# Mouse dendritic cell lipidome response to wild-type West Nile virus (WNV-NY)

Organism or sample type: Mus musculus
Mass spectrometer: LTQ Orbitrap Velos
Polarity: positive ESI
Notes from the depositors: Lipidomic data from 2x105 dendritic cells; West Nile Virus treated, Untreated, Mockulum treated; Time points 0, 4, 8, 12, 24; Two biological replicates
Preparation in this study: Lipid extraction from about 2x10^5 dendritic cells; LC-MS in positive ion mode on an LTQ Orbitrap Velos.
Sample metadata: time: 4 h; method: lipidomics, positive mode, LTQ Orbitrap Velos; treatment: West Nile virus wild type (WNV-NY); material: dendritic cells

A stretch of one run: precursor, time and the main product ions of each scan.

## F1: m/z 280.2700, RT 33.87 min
mz,rel_int
280.267,9999
263.240,5073
245.229,3020
109.102,594
95.087,532
165.166,495
123.118,481
128.108,441
179.181,416
114.093,410

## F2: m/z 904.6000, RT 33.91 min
mz,rel_int
887.303,9999
622.471,8067
623.589,5483
640.357,4803
649.026,4177
552.155,3999
355.186,3759
888.000,3569
823.531,3475
578.190,3444

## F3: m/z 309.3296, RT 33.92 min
mz,rel_int
309.327,9999
291.205,3686
292.326,746
273.241,437
123.135,420
263.275,340
277.250,250
225.135,246
137.172,201
111.084,200

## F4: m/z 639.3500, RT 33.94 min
mz,rel_int
583.254,9999
527.191,2339
582.251,2077
526.188,1074
394.094,757
395.095,717
393.090,413
433.158,327
337.027,218
387.197,211

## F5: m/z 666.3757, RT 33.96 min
mz,rel_int
621.317,9999
509.190,5405
433.158,2512
279.117,2167
453.127,2116
223.054,1732
271.208,1017
335.180,740
565.254,715
215.146,478

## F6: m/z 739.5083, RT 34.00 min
mz,rel_int
521.344,9999
219.137,2646
303.135,1606
721.639,511
522.327,316
388.166,243
683.421,228
169.991,228
203.157,212

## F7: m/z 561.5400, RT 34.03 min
mz,rel_int
280.214,9999
544.596,6935
282.267,5153
543.594,2815
526.693,2325
245.300,1046
501.360,1004
505.368,988
531.594,754
281.166,680

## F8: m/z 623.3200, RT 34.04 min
mz,rel_int
623.324,9999
434.162,2788
433.159,1417
435.165,1258
147.118,421
245.000,346
377.096,261
378.099,256
148.122,225
295.113,179

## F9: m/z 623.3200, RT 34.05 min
mz,rel_int
434.201,9999
433.221,5898
567.312,5364
566.304,3243
435.198,2749
510.247,2384
511.260,2144
417.220,1623
378.123,928
377.131,887

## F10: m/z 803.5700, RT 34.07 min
mz,rel_int
219.104,9999
220.073,6801
786.607,4545
221.134,2204
785.855,2104
784.853,1030
730.563,921
561.487,828
283.344,735
562.351,630

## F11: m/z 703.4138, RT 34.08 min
mz,rel_int
184.075,9999
311.297,1622
191.145,1148
133.087,485

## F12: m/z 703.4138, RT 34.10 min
mz,rel_int
686.299,9999
630.273,3520
184.031,2335
544.329,1330
311.331,1272
695.049,1161
191.185,771
647.407,567
574.394,488
600.456,434

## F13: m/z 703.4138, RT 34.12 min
mz,rel_int
686.336,9999
630.260,3393
184.034,2030
544.265,1114
311.265,1103
694.953,1016
191.072,890
574.245,796
647.439,642
600.367,522

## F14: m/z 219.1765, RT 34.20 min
mz,rel_int
135.092,9999
121.056,8359
149.164,8022
163.094,6254
201.125,2082
140.977,2036
203.219,1114
85.122,949
192.128,859
133.085,447

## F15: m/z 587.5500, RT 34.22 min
mz,rel_int
587.556,9999
370.177,4472
152.008,2486
219.176,1597
477.212,1439
260.162,1318
123.889,1290
529.203,1196
289.018,1151
129.981,1075

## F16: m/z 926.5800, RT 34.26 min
mz,rel_int
908.682,9999
644.357,5805
909.467,4587
534.417,4324
451.474,3989
786.211,3663
893.495,3641
787.401,3318
440.337,3231
645.354,3219

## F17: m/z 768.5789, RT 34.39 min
mz,rel_int
375.176,9999
431.239,4328
184.075,2722
147.118,1409
627.540,1110
487.303,624
341.307,613
311.296,543
319.113,452
117.056,265

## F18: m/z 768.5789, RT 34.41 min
mz,rel_int
487.279,9999
627.585,2524
431.229,2408
375.182,746
488.308,326
523.575,269

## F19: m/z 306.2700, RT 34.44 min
mz,rel_int
306.269,9999
136.067,249
144.133,247
300.906,219
189.942,218
234.950,210
144.140,209
213.008,200

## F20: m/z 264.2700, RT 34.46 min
mz,rel_int
247.218,9999
97.134,1625
149.163,1235
95.109,1086
81.116,1040
153.067,691
109.133,646
248.087,568
137.057,527
169.152,375

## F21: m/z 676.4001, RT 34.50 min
mz,rel_int
620.374,9999
191.107,1380
564.327,1058
486.263,722
395.302,551
658.607,235

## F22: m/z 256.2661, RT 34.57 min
mz,rel_int
88.058,9999
239.175,6349
228.217,4319
140.021,3792
200.232,3504
114.003,3434
183.204,3089
238.223,2733
214.079,2666
180.193,2222

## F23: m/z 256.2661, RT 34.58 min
mz,rel_int
102.131,9999
229.045,9555
130.130,8510
239.192,4665
151.023,3999
196.210,3813
220.203,3098
225.215,3005
238.094,2888
153.184,1704

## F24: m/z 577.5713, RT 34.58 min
mz,rel_int
95.087,9999
282.278,5867
294.279,5049
560.544,3891
365.964,3780
446.983,3709
304.827,3511
247.122,3178
90.975,3140
142.963,3107

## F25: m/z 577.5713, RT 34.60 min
mz,rel_int
560.550,9999
559.511,9974
296.219,5888
505.495,3538
297.011,3415
265.286,3264
503.594,2378
419.396,2111
549.638,2081
295.219,1953

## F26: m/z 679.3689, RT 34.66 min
mz,rel_int
398.204,9999
661.517,2783
623.471,1837
662.484,1820
505.427,1311
176.992,1212
621.926,1114
535.330,1031
550.448,945
222.958,927

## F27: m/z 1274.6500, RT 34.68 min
mz,rel_int
581.338,9999
638.393,9942
1184.019,5723
956.533,4617
861.244,4381
993.181,4193
670.518,3645
490.931,2704
654.329,2187
582.262,2138

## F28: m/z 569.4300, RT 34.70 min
mz,rel_int
288.245,9999
551.391,2240
459.114,1972
513.310,1972
497.413,1203
458.107,819
552.394,721
250.970,708
429.256,620
457.227,351

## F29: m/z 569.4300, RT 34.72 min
mz,rel_int
288.263,9999
513.238,3232
551.492,2619
459.158,2123
497.416,1380
552.613,947
458.196,760
457.177,718
560.477,552
252.976,489

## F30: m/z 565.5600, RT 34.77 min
mz,rel_int
283.315,9999
282.266,5351
284.299,5146
509.198,2129
267.245,313
